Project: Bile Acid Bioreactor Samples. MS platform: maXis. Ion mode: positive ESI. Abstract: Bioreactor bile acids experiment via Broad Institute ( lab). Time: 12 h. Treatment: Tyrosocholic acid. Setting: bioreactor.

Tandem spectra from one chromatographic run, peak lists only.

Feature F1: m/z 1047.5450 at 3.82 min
166.070 [6]
229.163 [8]
230.116 [13]
244.129 [12]
245.130 [5]
251.150 [6]
253.228 [6]
314.177 [6]
329.181 [6]
376.180 [14]
470.269 [6]
527.273 [7]
561.335 [6]
587.272 [6]
594.334 [8]
596.289 [6]
740.188 [6]
746.715 [6]
937.751 [5]
1044.570 [9]
1045.440 [5]
1047.550 [100]

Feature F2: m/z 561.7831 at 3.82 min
86.093 [4]
133.065 [7]
136.075 [39]
137.076 [5]
183.146 [8]
184.151 [3]
197.131 [4]
199.108 [5]
213.087 [8]
217.133 [30]
218.142 [7]
227.104 [4]
229.153 [4]
230.114 [100]
230.155 [4]
231.116 [22]
233.125 [4]
235.145 [41]
236.149 [6]
245.128 [14]
246.120 [3]
252.131 [4]
262.168 [3]
263.138 [34]
264.134 [4]
332.207 [4]
337.219 [15]
341.181 [4]
360.189 [4]
361.190 [4]
365.217 [9]
366.216 [6]
399.209 [4]
430.720 [7]
431.215 [5]
484.292 [4]

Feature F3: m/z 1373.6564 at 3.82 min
440.235 [12]
553.334 [9]
916.433 [6]
934.425 [16]
935.423 [10]
936.407 [7]
1025.576 [5]
1038.463 [5]
1310.525 [5]
1367.611 [7]
1373.661 [100]

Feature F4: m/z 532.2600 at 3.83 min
84.042 [7]
116.070 [10]
127.089 [7]
155.085 [15]
198.131 [5]
199.141 [5]
207.110 [5]
217.131 [8]
226.114 [5]
229.154 [100]
233.130 [5]
244.129 [7]
244.169 [4]
245.134 [7]
277.153 [6]
284.121 [9]
310.142 [5]
320.182 [6]
326.203 [6]
337.186 [5]
341.213 [6]
347.184 [6]
348.183 [6]
358.133 [6]
361.658 [5]
376.224 [4]
396.214 [6]
410.715 [7]
429.672 [5]
460.241 [5]
490.249 [5]
523.763 [7]
532.261 [15]

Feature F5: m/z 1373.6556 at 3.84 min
155.064 [7]
229.166 [6]
440.196 [7]
440.255 [7]
441.241 [5]
553.349 [7]
651.244 [6]
829.442 [5]
934.388 [8]
934.452 [6]
935.410 [10]
1026.545 [7]
1146.514 [10]
1373.657 [100]

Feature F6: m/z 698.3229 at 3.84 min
125.074 [2]
169.099 [2]
183.153 [3]
189.089 [2]
212.104 [8]
215.145 [3]
217.081 [26]
218.079 [2]
229.154 [100]
230.112 [3]
230.158 [14]
245.127 [2]
260.133 [3]
273.052 [2]
288.118 [17]
297.198 [2]
302.150 [2]
326.177 [2]
329.175 [2]
341.183 [2]
343.202 [6]
401.189 [2]
422.234 [2]
440.252 [33]
441.251 [6]
462.228 [5]
554.322 [4]
583.261 [2]
591.284 [2]
601.272 [3]
608.888 [2]
619.279 [6]
624.269 [2]
647.297 [3]
669.362 [2]
698.325 [6]

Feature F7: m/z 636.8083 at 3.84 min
86.097 [4]
102.059 [3]
116.070 [6]
120.080 [4]
167.086 [3]
183.150 [7]
187.107 [4]
197.133 [14]
212.105 [9]
213.121 [7]
213.159 [11]
229.156 [100]
230.158 [14]
244.131 [4]
245.121 [7]
256.131 [5]
261.127 [4]
298.172 [4]
309.143 [4]
310.210 [14]
312.193 [4]
344.200 [4]
353.146 [7]
356.152 [4]
371.166 [5]
381.288 [6]
395.229 [5]
409.282 [14]
410.286 [5]
425.270 [12]
440.249 [16]
441.252 [5]
516.196 [4]
518.220 [4]
534.220 [6]
551.258 [3]

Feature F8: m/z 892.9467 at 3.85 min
169.094 [5]
215.138 [5]
230.111 [5]
244.123 [6]
245.113 [5]
267.174 [5]
323.170 [7]
331.153 [6]
410.207 [6]
428.213 [100]
429.215 [32]
454.128 [5]
487.225 [6]
528.315 [4]
546.254 [5]
575.284 [11]
644.301 [5]
684.338 [6]
706.343 [6]

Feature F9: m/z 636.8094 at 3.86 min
110.071 [5]
128.106 [4]
167.077 [5]
169.134 [8]
171.149 [5]
183.148 [5]
184.107 [6]
186.125 [5]
197.129 [14]
199.107 [6]
199.144 [5]
212.101 [27]
213.124 [15]
213.162 [5]
215.139 [5]
217.135 [11]
229.155 [100]
230.118 [7]
230.161 [9]
244.129 [17]
245.124 [12]
247.108 [6]
301.154 [5]
310.211 [13]
311.230 [5]
312.188 [8]
369.190 [5]
372.179 [4]
381.286 [10]
409.276 [14]
425.279 [19]
426.296 [5]
440.248 [15]
441.250 [5]
522.359 [5]
560.247 [4]

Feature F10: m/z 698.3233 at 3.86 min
133.061 [6]
183.156 [7]
195.079 [7]
201.124 [8]
204.123 [7]
212.099 [22]
213.126 [19]
215.137 [7]
217.082 [23]
229.153 [100]
230.122 [11]
230.156 [14]
244.127 [29]
245.114 [6]
245.131 [8]
257.164 [7]
260.123 [7]
260.164 [6]
263.143 [8]
283.146 [7]
288.117 [9]
309.146 [16]
321.195 [6]
326.213 [14]
343.198 [11]
379.296 [8]
385.169 [6]
440.247 [42]
441.249 [9]
462.228 [11]
555.270 [9]
575.307 [13]
591.301 [9]
619.281 [13]
647.309 [9]
669.370 [7]

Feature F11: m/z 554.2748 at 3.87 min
116.070 [14]
120.077 [3]
133.064 [7]
136.075 [12]
137.076 [3]
155.082 [5]
183.149 [9]
185.095 [3]
197.126 [3]
211.142 [7]
212.104 [6]
213.087 [6]
217.130 [11]
230.114 [100]
231.115 [26]
232.116 [4]
233.128 [9]
235.144 [14]
245.130 [9]
246.112 [3]
246.137 [3]
252.135 [3]
253.132 [5]
261.122 [7]
263.140 [13]
264.143 [4]
309.203 [3]
326.203 [3]
337.222 [21]
338.223 [12]
360.195 [7]
361.188 [4]
365.215 [19]
366.229 [9]
376.184 [3]
488.162 [3]

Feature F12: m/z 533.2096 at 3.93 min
100.023 [5]
118.085 [5]
130.072 [5]
136.070 [5]
137.043 [5]
141.049 [5]
146.028 [51]
146.084 [6]
166.097 [6]
169.137 [5]
183.150 [14]
186.119 [5]
196.075 [5]
198.107 [5]
199.113 [7]
201.078 [5]
206.127 [6]
228.141 [5]
229.066 [25]
229.155 [100]
230.156 [11]
239.095 [5]
243.143 [7]
251.154 [9]
252.220 [6]
277.067 [14]
278.114 [5]
283.151 [5]
288.092 [5]
358.147 [5]
381.106 [5]
384.203 [5]
391.244 [6]
397.135 [5]
489.318 [5]
512.282 [4]

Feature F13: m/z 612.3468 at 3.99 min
101.066 [6]
133.059 [8]
135.034 [6]
136.072 [6]
158.078 [5]
183.150 [8]
187.111 [7]
198.089 [6]
198.128 [5]
199.107 [8]
201.123 [5]
213.074 [6]
215.135 [5]
216.136 [6]
217.077 [8]
217.142 [11]
227.098 [16]
229.132 [6]
229.172 [9]
230.117 [9]
233.172 [6]
245.119 [16]
257.133 [5]
259.156 [65]
260.217 [7]
287.153 [100]
296.194 [6]
326.206 [6]
337.225 [7]
365.219 [8]
405.872 [7]
409.682 [8]
453.217 [9]
466.171 [5]
498.302 [5]
574.267 [7]

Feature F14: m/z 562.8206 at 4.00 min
118.086 [12]
120.080 [4]
171.149 [46]
172.154 [5]
199.108 [35]
199.144 [34]
200.148 [5]
209.092 [4]
217.133 [4]
227.103 [54]
228.107 [9]
229.118 [15]
245.116 [16]
247.130 [8]
292.164 [11]
326.171 [17]
327.173 [3]
340.692 [6]
342.181 [19]
343.181 [3]
344.181 [100]
345.185 [16]
358.211 [5]
391.216 [3]
405.214 [5]
427.272 [7]
453.214 [3]
454.228 [4]
455.265 [28]
456.267 [7]
472.237 [3]
472.291 [16]
473.293 [4]
486.271 [9]
555.327 [10]
556.330 [5]

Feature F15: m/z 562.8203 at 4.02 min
118.086 [13]
120.081 [4]
171.149 [51]
172.152 [5]
199.108 [34]
199.145 [31]
200.112 [3]
200.148 [4]
217.134 [4]
227.103 [55]
228.106 [6]
229.118 [14]
245.116 [18]
247.129 [8]
292.165 [15]
326.171 [17]
327.177 [4]
340.692 [6]
342.182 [20]
343.185 [4]
344.181 [100]
345.184 [15]
358.213 [4]
391.217 [4]
405.213 [7]
427.271 [8]
453.214 [3]
454.228 [6]
455.264 [31]
456.267 [9]
472.242 [4]
472.291 [16]
473.296 [4]
486.272 [11]
555.330 [10]
556.332 [4]

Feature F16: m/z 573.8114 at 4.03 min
118.087 [14]
167.115 [4]
171.150 [91]
172.152 [15]
195.112 [12]
199.108 [31]
199.144 [81]
200.144 [6]
217.135 [6]
227.103 [41]
228.105 [6]
229.114 [7]
229.154 [8]
230.114 [15]
245.117 [10]
247.130 [10]
296.195 [5]
302.148 [4]
326.173 [17]
342.180 [12]
344.181 [78]
345.189 [12]
365.223 [4]
366.162 [7]
425.209 [4]
426.214 [15]
426.716 [11]
427.275 [5]
455.263 [14]
472.287 [10]
474.745 [100]
475.245 [54]
475.746 [18]
476.252 [7]
486.275 [6]
555.330 [5]

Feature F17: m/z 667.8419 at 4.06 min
119.084 [6]
120.080 [7]
131.123 [5]
184.152 [5]
195.117 [4]
197.124 [6]
230.112 [8]
231.111 [7]
244.126 [11]
245.112 [17]
263.142 [12]
296.198 [9]
310.209 [6]
329.177 [7]
341.184 [17]
342.184 [9]
344.170 [7]
360.189 [8]
370.200 [5]
398.206 [5]
457.145 [5]
459.257 [4]
462.305 [4]
473.274 [100]
474.288 [13]
488.246 [5]
541.229 [4]
617.336 [7]
621.261 [6]
622.041 [8]

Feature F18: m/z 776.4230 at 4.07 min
116.070 [2]
131.116 [3]
185.158 [2]
217.125 [3]
227.104 [3]
229.158 [4]
230.114 [10]
244.126 [8]
245.113 [100]
246.113 [8]
247.116 [8]
331.163 [3]
344.184 [3]
373.173 [6]
395.271 [4]
407.681 [3]
430.231 [4]
440.302 [3]
455.243 [4]
464.220 [5]
496.317 [3]
509.268 [7]
527.279 [5]
583.321 [12]
584.322 [4]
626.358 [11]
682.382 [3]
707.411 [9]
708.378 [3]
708.433 [4]
709.395 [6]
725.421 [28]
726.416 [11]
727.434 [4]
773.887 [3]
774.433 [3]

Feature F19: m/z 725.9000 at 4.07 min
148.057 [4]
187.143 [5]
199.104 [4]
200.141 [4]
212.103 [7]
215.139 [4]
229.155 [4]
230.116 [8]
230.160 [4]
244.130 [10]
245.113 [100]
246.120 [17]
274.134 [4]
309.199 [5]
327.198 [5]
373.174 [14]
395.256 [5]
397.269 [4]
429.211 [6]
497.307 [5]
508.269 [4]
509.197 [4]
525.309 [16]
535.218 [4]
561.996 [5]
583.332 [9]
584.327 [9]
606.366 [4]
607.340 [5]
607.380 [6]
608.385 [6]
622.029 [7]
624.380 [26]
625.365 [7]
698.375 [5]
723.381 [6]

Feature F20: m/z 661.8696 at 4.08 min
116.072 [2]
117.070 [2]
120.055 [3]
147.047 [2]
159.071 [3]
171.125 [3]
174.129 [2]
183.158 [2]
189.125 [2]
199.111 [4]
209.093 [3]
227.100 [4]
229.161 [6]
230.118 [8]
242.148 [9]
245.114 [100]
246.117 [11]
296.199 [4]
298.187 [4]
309.167 [3]
326.209 [3]
342.174 [5]
344.179 [3]
355.162 [6]
356.162 [3]
367.265 [2]
373.164 [3]
377.235 [2]
397.245 [5]
455.274 [6]
472.297 [3]
478.293 [3]
496.313 [13]
583.322 [13]
584.323 [8]
622.276 [3]

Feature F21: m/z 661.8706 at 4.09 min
84.044 [1]
86.095 [2]
131.115 [1]
148.057 [1]
209.091 [1]
227.101 [1]
229.158 [2]
230.110 [1]
242.151 [2]
243.157 [1]
245.113 [100]
246.116 [11]
247.116 [2]
296.196 [2]
298.183 [4]
355.163 [2]
373.177 [1]
395.268 [2]
397.244 [7]
398.244 [2]
428.267 [1]
455.264 [4]
456.272 [2]
468.323 [2]
472.291 [2]
478.303 [1]
496.316 [13]
497.323 [2]
554.331 [1]
555.327 [2]
583.322 [14]
584.326 [6]
593.374 [1]

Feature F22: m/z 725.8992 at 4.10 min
86.099 [3]
130.052 [3]
144.103 [4]
166.085 [3]
169.132 [5]
197.127 [3]
199.134 [3]
230.113 [9]
244.130 [4]
245.114 [100]
246.121 [11]
296.198 [5]
298.202 [3]
312.156 [3]
342.177 [5]
344.178 [3]
360.193 [3]
373.169 [3]
374.141 [3]
383.161 [3]
395.258 [6]
407.198 [3]
428.276 [3]
441.742 [3]
455.267 [6]
472.290 [4]
481.302 [3]
498.308 [3]
583.326 [11]
584.324 [6]
606.366 [6]
607.356 [7]
624.369 [28]
625.370 [4]
721.434 [4]
723.389 [5]

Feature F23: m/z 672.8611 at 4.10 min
169.133 [11]
171.115 [6]
184.106 [6]
199.103 [8]
215.133 [9]
219.137 [6]
227.099 [6]
229.156 [20]
230.114 [9]
230.159 [6]
242.146 [8]
244.128 [9]
245.115 [100]
246.115 [19]
296.200 [7]
298.175 [28]
312.202 [11]
341.191 [7]
342.185 [6]
344.181 [7]
355.160 [7]
373.171 [7]
374.165 [7]
397.248 [20]
455.271 [6]
468.314 [13]
473.277 [66]
474.276 [16]
496.306 [13]
497.309 [14]
556.310 [7]
573.810 [6]
583.320 [9]
585.322 [6]
653.383 [7]
672.866 [10]

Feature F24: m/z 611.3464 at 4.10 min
86.095 [4]
101.069 [5]
102.054 [3]
132.102 [6]
148.059 [6]
163.089 [4]
171.111 [3]
197.128 [11]
201.123 [18]
202.128 [7]
209.091 [4]
217.131 [4]
227.106 [4]
229.153 [3]
230.114 [5]
230.159 [6]
242.151 [5]
245.114 [100]
246.122 [12]
296.204 [6]
300.188 [6]
342.174 [4]
344.182 [9]
345.187 [6]
355.150 [7]
389.217 [3]
395.058 [4]
396.262 [4]
455.274 [5]
456.273 [4]
492.309 [5]
510.256 [3]
542.872 [5]
566.306 [4]
583.320 [12]
584.335 [4]

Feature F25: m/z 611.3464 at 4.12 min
84.048 [3]
140.071 [3]
169.134 [3]
183.096 [2]
197.128 [10]
199.145 [3]
201.124 [7]
205.103 [3]
208.103 [2]
209.093 [3]
211.148 [4]
212.147 [2]
215.143 [3]
227.099 [4]
229.164 [6]
230.110 [5]
242.145 [2]
245.074 [5]
245.114 [100]
246.116 [16]
296.197 [17]
298.209 [3]
355.161 [7]
356.143 [4]
367.266 [3]
368.281 [3]
373.159 [4]
393.249 [4]
395.265 [9]
396.268 [3]
455.265 [12]
463.327 [2]
472.286 [4]
555.373 [2]
583.322 [8]
584.332 [4]

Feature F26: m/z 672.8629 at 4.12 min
70.063 [7]
169.142 [6]
171.114 [10]
195.107 [7]
199.108 [14]
200.145 [8]
213.121 [10]
219.132 [6]
227.103 [15]
229.154 [25]
230.115 [14]
243.151 [8]
245.112 [100]
246.123 [12]
263.133 [6]
284.164 [6]
296.194 [9]
298.172 [17]
334.174 [6]
341.173 [6]
344.185 [9]
353.207 [7]
360.198 [6]
361.196 [7]
384.218 [6]
397.239 [17]
408.129 [6]
441.257 [8]
470.239 [6]
473.277 [80]
474.277 [33]
496.313 [20]
497.319 [13]
583.323 [12]
656.330 [6]
664.615 [6]

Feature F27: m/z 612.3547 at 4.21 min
156.074 [4]
171.149 [27]
197.128 [10]
199.106 [23]
199.144 [100]
200.144 [12]
213.092 [5]
217.137 [5]
227.102 [75]
228.103 [7]
229.114 [10]
229.154 [7]
230.119 [7]
245.115 [24]
246.120 [4]
247.135 [5]
259.159 [5]
287.151 [9]
288.145 [5]
298.212 [28]
300.194 [4]
326.171 [7]
342.177 [16]
344.183 [92]
345.186 [16]
454.227 [5]
455.262 [14]
458.275 [5]
472.290 [7]
473.306 [4]
487.285 [5]
554.326 [5]
555.353 [5]
583.319 [18]
584.319 [6]
585.318 [5]

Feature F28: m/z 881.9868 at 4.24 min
86.099 [5]
116.072 [8]
211.144 [5]
212.107 [6]
215.136 [15]
217.126 [6]
229.155 [30]
230.111 [35]
231.118 [5]
244.128 [28]
245.114 [100]
246.116 [5]
268.167 [5]
284.122 [5]
326.206 [6]
330.113 [5]
344.184 [22]
360.194 [6]
373.169 [5]
376.188 [8]
395.268 [5]
440.253 [15]
472.211 [5]
472.266 [5]
541.303 [6]
555.321 [7]
583.317 [13]
584.321 [5]
622.032 [6]
632.307 [9]
827.419 [15]
828.427 [6]
829.430 [6]
836.485 [7]
878.514 [6]
879.450 [5]

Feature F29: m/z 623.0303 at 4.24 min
125.992 [4]
269.935 [4]
289.941 [6]
331.953 [13]
351.961 [8]
353.957 [5]
393.971 [24]
413.976 [11]
415.972 [12]
455.987 [20]
457.985 [6]
475.994 [21]
477.989 [36]
478.992 [5]
540.005 [100]
541.009 [13]
558.018 [32]
559.018 [5]
623.031 [98]

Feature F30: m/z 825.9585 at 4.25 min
222.031 [6]
227.098 [8]
230.115 [7]
263.131 [6]
313.153 [8]
327.173 [6]
331.162 [7]
344.183 [100]
345.187 [24]
369.135 [6]
396.267 [9]
440.249 [9]
527.290 [9]
583.314 [8]
626.345 [7]
683.420 [7]
690.387 [6]
698.416 [6]
700.400 [6]
707.410 [15]
708.410 [6]
709.392 [7]
725.414 [22]
726.415 [29]

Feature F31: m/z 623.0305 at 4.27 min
269.936 [3]
274.934 [4]
287.950 [5]
289.939 [5]
290.932 [3]
291.943 [3]
309.950 [4]
331.954 [10]
333.951 [3]
351.960 [6]
352.943 [3]
353.954 [4]
373.967 [4]
391.972 [3]
393.970 [20]
413.977 [13]
415.976 [11]
416.969 [3]
455.985 [15]
457.979 [6]
475.994 [19]
476.993 [3]
477.990 [36]
478.995 [3]
540.005 [100]
541.011 [13]
558.016 [33]
559.017 [3]
623.031 [75]

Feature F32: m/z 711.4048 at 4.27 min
101.069 [2]
197.130 [3]
199.104 [7]
211.147 [2]
213.085 [2]
213.116 [3]
227.103 [17]
228.107 [4]
230.116 [5]
242.150 [4]
245.113 [7]
247.127 [2]
298.177 [4]
326.168 [3]
331.165 [2]
338.131 [2]
344.182 [100]
345.185 [15]
346.186 [7]
373.189 [2]
395.263 [2]
397.248 [9]
398.237 [4]
455.268 [3]
468.303 [2]
472.234 [3]
472.292 [2]
478.299 [3]
492.329 [2]
496.311 [21]
497.314 [8]
498.307 [2]
566.279 [2]
583.322 [12]
584.328 [3]
593.366 [2]

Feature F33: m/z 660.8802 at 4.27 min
86.098 [7]
136.082 [6]
147.083 [5]
169.133 [6]
197.126 [8]
199.110 [11]
227.101 [32]
229.110 [8]
229.158 [15]
230.120 [6]
242.147 [5]
244.126 [6]
245.124 [8]
246.111 [6]
247.123 [6]
296.195 [6]
326.168 [5]
342.183 [7]
344.183 [100]
345.179 [9]
346.191 [6]
360.203 [6]
395.265 [18]
397.271 [5]
409.212 [5]
409.252 [6]
455.261 [8]
492.336 [6]
522.270 [5]
583.325 [11]
584.323 [6]

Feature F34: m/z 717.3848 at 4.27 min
148.066 [6]
169.095 [6]
175.119 [6]
230.149 [9]
242.151 [7]
244.158 [6]
245.113 [100]
246.117 [17]
268.201 [12]
326.209 [9]
344.181 [87]
345.184 [16]
356.146 [16]
373.169 [10]
381.214 [14]
395.270 [12]
397.240 [11]
409.211 [37]
410.202 [7]
428.226 [7]
432.213 [6]
455.267 [17]
455.322 [6]
456.272 [7]
472.254 [8]
487.191 [6]
496.308 [10]
508.277 [46]
509.291 [23]
510.275 [7]
583.326 [45]
584.327 [9]
607.345 [21]
609.360 [6]
682.395 [8]
711.406 [8]

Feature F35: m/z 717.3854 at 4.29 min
86.099 [2]
148.059 [3]
169.138 [3]
215.149 [2]
229.152 [5]
245.114 [100]
246.115 [12]
247.128 [3]
296.197 [5]
310.138 [4]
342.183 [5]
344.181 [8]
355.163 [6]
356.139 [2]
381.214 [15]
382.214 [3]
395.261 [5]
396.266 [2]
409.210 [31]
410.223 [3]
455.269 [5]
456.255 [2]
472.290 [3]
480.285 [7]
496.304 [2]
508.276 [37]
509.283 [12]
510.290 [4]
554.333 [2]
567.300 [2]
583.325 [37]
584.325 [11]
607.342 [23]
608.343 [4]
682.385 [4]
683.393 [3]

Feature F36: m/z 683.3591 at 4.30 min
197.137 [6]
215.132 [7]
230.112 [100]
231.122 [9]
245.114 [12]
263.137 [19]
328.234 [5]
360.196 [14]
427.269 [5]
469.169 [5]
583.317 [5]
611.376 [5]
660.794 [5]

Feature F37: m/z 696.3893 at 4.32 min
120.063 [6]
141.102 [5]
169.131 [5]
177.027 [6]
177.061 [5]
183.152 [6]
198.130 [5]
200.142 [36]
201.139 [18]
229.149 [6]
230.113 [10]
242.154 [5]
245.113 [100]
246.117 [14]
326.217 [5]
338.135 [5]
342.194 [9]
356.149 [5]
373.177 [6]
455.270 [14]
456.268 [11]
555.337 [5]
556.345 [6]
583.325 [24]
622.034 [10]
638.383 [7]
682.403 [11]

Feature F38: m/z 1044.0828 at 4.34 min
230.106 [2]
245.115 [100]
246.118 [10]
247.109 [2]
308.200 [2]
356.145 [4]
373.170 [18]
375.172 [3]
535.323 [2]
583.335 [6]
584.330 [5]
827.437 [31]
828.437 [12]
829.442 [2]
830.410 [2]
830.526 [3]
926.500 [3]
927.483 [2]
963.549 [3]
997.336 [2]
1044.084 [2]

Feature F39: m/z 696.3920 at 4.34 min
84.043 [3]
101.077 [4]
120.083 [4]
131.083 [4]
141.107 [3]
200.139 [23]
201.142 [5]
212.139 [3]
227.100 [3]
228.136 [18]
229.139 [3]
230.116 [3]
245.113 [100]
246.117 [8]
247.117 [3]
286.088 [3]
342.186 [6]
344.186 [5]
373.183 [5]
395.263 [4]
409.245 [5]
455.269 [12]
456.267 [4]
472.283 [5]
473.279 [4]
476.783 [3]
486.264 [3]
539.285 [3]
566.285 [4]
583.320 [18]
584.318 [7]
609.375 [3]
622.034 [9]
630.380 [3]
638.361 [8]
682.401 [3]

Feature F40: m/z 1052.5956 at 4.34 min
140.065 [7]
202.136 [5]
245.114 [100]
246.126 [12]
247.118 [10]
340.152 [6]
373.172 [23]
486.251 [16]
583.326 [8]
802.406 [6]
809.454 [7]
827.414 [27]
828.432 [29]
865.466 [7]
926.492 [5]
1011.497 [5]
1032.389 [5]
1044.120 [6]
